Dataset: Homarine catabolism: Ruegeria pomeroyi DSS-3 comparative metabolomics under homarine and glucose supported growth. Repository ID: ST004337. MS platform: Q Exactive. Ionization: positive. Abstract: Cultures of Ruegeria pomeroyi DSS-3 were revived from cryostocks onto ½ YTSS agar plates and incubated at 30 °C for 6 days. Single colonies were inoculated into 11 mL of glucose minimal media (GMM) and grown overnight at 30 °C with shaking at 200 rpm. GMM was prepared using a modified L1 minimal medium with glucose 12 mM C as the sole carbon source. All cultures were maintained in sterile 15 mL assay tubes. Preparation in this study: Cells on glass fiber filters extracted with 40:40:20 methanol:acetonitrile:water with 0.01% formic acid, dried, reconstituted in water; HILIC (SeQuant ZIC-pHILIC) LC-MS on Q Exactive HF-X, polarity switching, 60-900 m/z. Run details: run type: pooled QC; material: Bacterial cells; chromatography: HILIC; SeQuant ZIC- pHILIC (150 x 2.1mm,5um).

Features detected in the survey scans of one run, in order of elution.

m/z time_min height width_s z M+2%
441.9016 19.06 1.5e4 63 - -
95.0443 19.17 1.6e4 13 - -
397.9145 19.17 1.6e4 156 - -
320.9688 19.17 1.5e4 57 - -
61.0615 19.22 2.0e4 187 - -
183.9652 19.23 1.4e4 17 - -
124.0413 19.26 8.5e4 35 - -
143.0484 19.26 3.0e4 90 - -
64.0165 19.28 1.3e5 63 - -
391.9605 19.33 5.1e4 166 - -
100.0761 19.41 1.1e5 109 1 -
75.0559 19.42 1.3e5 15 - -
141.0004 19.42 8.6e4 53 - -
119.0833 19.44 1.4e4 36 - -
126.0915 19.47 1.5e4 79 - -
229.1991 19.49 3.6e4 598 - -
244.9329 19.50 2.2e4 129 - -
147.1128 19.60 7.3e4 29 - -
130.0864 19.66 4.7e4 40 - -
120.0907 19.71 1.7e4 113 - -
280.9836 19.71 1.6e4 49 - -
84.0814 19.73 1.8e4 35 - -
250.0508 19.73 1.5e4 78 - -
390.9638 19.86 1.4e4 68 - -
183.1016 19.96 1.4e4 27 - -
195.1223 19.99 1.6e4 23 - -
166.0708 20.00 1.6e4 99 - -
112.0621 20.02 4.1e4 24 - -
141.0004 20.05 7.8e4 48 - -
124.0759 20.05 1.8e4 65 - -
318.1119 20.10 1.4e4 30 - -
105.0427 20.12 4.4e4 85 - -
137.1154 20.13 1.5e4 41 - -
139.0502 20.24 1.4e4 145 - -
155.1179 20.28 1.4e4 36 - -
141.0910 20.34 1.5e4 124 - -
346.9817 20.34 1.4e4 11 - -
440.9055 20.37 1.4e4 80 - -
61.0422 20.39 2.4e4 75 - -
125.0963 20.39 1.4e4 148 - -
119.0835 20.44 1.7e4 5 - -
469.9378 20.45 2.4e4 29 - -
138.1051 20.45 1.6e4 9 - -
402.8834 20.45 1.4e4 120 - -
98.0605 20.47 1.8e4 43 - -
216.0952 20.50 1.9e4 100 - -
144.1383 20.50 1.7e4 87 - -
261.1209 20.50 1.6e4 183 - -
221.0709 20.53 1.7e4 21 - -
240.9982 20.53 1.4e4 10 - -
77.0426 20.55 9.5e4 29 - -
122.0846 20.56 1.8e4 30 - -
169.0859 20.56 1.4e4 197 - -
123.1170 20.58 1.5e4 152 - -
138.1053 20.59 2.6e4 8 - -
101.1077 20.61 2.6e4 114 - -
111.0687 20.63 3.1e4 99 - -
184.1300 20.64 4.8e4 29 - -
167.1035 20.64 2.2e4 24 - -
256.9835 20.64 1.4e4 44 - -
207.1092 20.66 5.4e4 25 - -
176.1223 20.66 4.8e4 29 - -
178.0579 20.66 1.5e4 117 - -
130.0976 20.66 1.4e4 36 - -
138.1053 20.71 3.0e4 14 - -
229.0911 20.72 2.0e4 20 - -
187.1315 20.72 2.0e4 31 - -
239.9225 20.72 2.0e4 49 - -
229.1434 20.75 1.5e4 224 - -
136.9465 20.75 1.5e4 73 - -
119.0835 20.77 1.7e4 33 - -
128.0707 20.77 1.6e4 111 - -
125.0823 20.85 3.9e4 85 - -
141.0004 20.86 7.9e4 12 - -
140.0818 20.88 4.6e4 53 - -
144.1019 20.88 1.4e4 79 - -
112.1124 20.91 5.2e4 221 - -
112.0621 20.93 3.9e4 25 - -
138.1054 20.93 1.9e4 12 - -
175.1229 20.96 1.4e4 117 - -
150.0914 20.99 1.7e4 122 - -
187.9448 21.01 1.4e4 36 - -
216.0950 21.02 1.7e4 14 - -
536.1650 21.04 1.6e4 43 - -
160.9014 21.05 1.5e4 151 - -
396.3946 21.07 1.4e4 53 - -
167.0677 21.10 1.4e4 50 - -
144.0768 21.12 1.4e4 13 - -
216.0950 21.20 1.5e4 20 - -
273.9600 21.28 1.4e4 36 - -
183.9392 21.34 1.6e4 29 - -
61.0422 21.37 3.2e4 77 - -
199.0058 21.37 1.8e4 97 - -
222.9653 21.42 3.2e4 39 - -
123.0554 21.45 4.0e4 217 - -
148.1120 21.45 1.6e4 66 - -
96.0561 21.47 2.9e4 20 - -
120.0558 21.47 2.3e4 13 - -
259.9162 21.49 2.4e4 30 - -
219.0474 21.49 1.6e4 102 - -
86.0970 21.49 1.6e4 31 - -
185.9405 21.49 1.4e4 51 - -
100.0761 21.50 1.2e5 171 - -
112.0620 21.50 5.5e4 21 - -
107.0607 21.50 1.6e4 25 - -
336.8593 21.50 1.5e4 50 - -
61.0678 21.50 1.5e4 122 - -
102.0747 21.50 1.4e4 27 - -
334.0895 21.53 1.4e4 140 - -
60.0674 21.55 4.3e4 285 - -
106.9719 21.55 1.5e4 18 - -
179.0352 21.57 1.8e4 32 - -
127.0503 21.57 1.6e4 155 - -
199.0535 21.57 1.4e4 13 - -
181.9388 21.60 3.9e4 68 - -
259.1474 21.61 1.7e4 24 - -
300.9427 21.61 1.6e4 76 - -
167.0677 21.63 1.4e4 36 - -
275.9278 21.63 1.4e4 133 - -
119.0833 21.64 1.5e4 36 - -
373.9455 21.66 1.6e4 44 - -
126.1027 21.66 1.5e4 116 - -
138.9688 21.66 1.4e4 18 - -
140.0818 21.68 4.6e4 39 - -
159.0304 21.71 1.6e4 68 - -
148.0604 21.71 1.4e4 55 - -
96.9577 21.76 7.0e4 229 - -
112.1124 21.77 4.5e4 123 - -
318.1119 21.77 1.5e4 87 - -
156.1383 21.79 1.4e4 25 - -
216.0951 21.82 1.9e4 30 - -
107.0859 21.84 1.5e4 16 - -
74.0607 21.87 1.1e5 148 - -
125.0823 21.87 3.8e4 41 - -
181.1222 21.88 1.6e4 61 - -
216.0948 21.91 1.5e4 11 - -
219.9295 21.93 1.8e4 168 - -
168.9460 21.95 3.8e4 200 - -
198.0090 21.96 1.4e4 11 - -
150.1026 21.99 1.5e4 84 - -
117.1025 22.03 1.5e4 41 - -
154.0975 22.04 1.4e4 93 - -
195.1224 22.06 1.7e4 33 - -
119.0829 22.06 1.4e4 7 - -
122.0065 22.07 1.1e5 426 - -
82.0144 22.07 3.3e4 166 - -
234.1852 22.07 1.4e4 27 - -
216.0952 22.14 2.2e4 11 - -
453.9025 22.14 1.6e4 31 - -
240.9182 22.19 1.4e4 40 - -
125.0962 22.23 1.4e4 59 - -
216.0948 22.25 1.5e4 8 - -
123.0554 22.27 1.2e5 38 - -
209.1535 22.30 1.3e4 11 - -
139.0865 22.31 1.4e4 15 - -
135.1017 22.31 1.4e4 65 - -
178.0579 22.35 1.8e4 62 - -
234.1336 22.41 1.5e4 45 - -
164.1070 22.44 1.5e4 28 - -
198.9496 22.44 1.4e4 77 - -
315.9202 22.47 1.9e4 125 - -
224.0997 22.47 1.7e4 31 - -
184.9199 22.47 1.4e4 143 - -
164.1363 22.50 1.4e4 66 - -
223.0965 22.52 1.1e5 580 - -
60.0674 22.55 3.7e4 107 - -
141.0910 22.62 1.4e4 128 - -
64.0165 22.65 1.3e5 83 - -
187.9448 22.65 1.9e4 70 - -
234.9176 22.66 2.5e4 70 - -
152.0706 22.70 1.4e4 16 - -
375.9374 22.71 3.6e4 108 - -
120.0558 22.73 1.8e4 43 - -
138.9688 22.73 1.5e4 11 - -
160.9014 22.73 1.4e4 36 - -
214.1800 22.76 1.6e4 7 - -
169.0859 22.79 1.6e4 55 - -
126.0915 22.79 1.4e4 26 - -
452.8806 22.81 3.0e4 29 - -
223.9449 22.81 1.4e4 34 - -
135.1017 22.84 1.5e4 37 - -
152.1281 22.85 1.4e4 7 - -
335.9448 22.90 1.6e4 15 - -
184.0374 22.92 2.3e4 100 - -
216.0947 22.92 2.0e4 24 - -
140.0818 22.93 6.3e4 78 - -
250.9942 22.95 2.0e4 57 - -
126.1027 22.98 1.6e4 38 - -
127.0755 22.98 1.5e4 37 - -
186.9440 23.00 1.1e5 250 - -
229.1434 23.00 1.6e4 75 - -
218.8955 23.03 3.9e4 134 - -
172.0967 23.03 1.4e4 23 - -
475.8848 23.04 1.5e4 20 - -
139.0502 23.04 1.4e4 49 - -
188.9415 23.06 2.3e4 59 - -
184.9199 23.06 1.4e4 12 - -
203.9557 23.08 1.2e5 250 - -
161.9988 23.08 2.9e4 130 - -
198.0090 23.08 2.3e4 70 - -
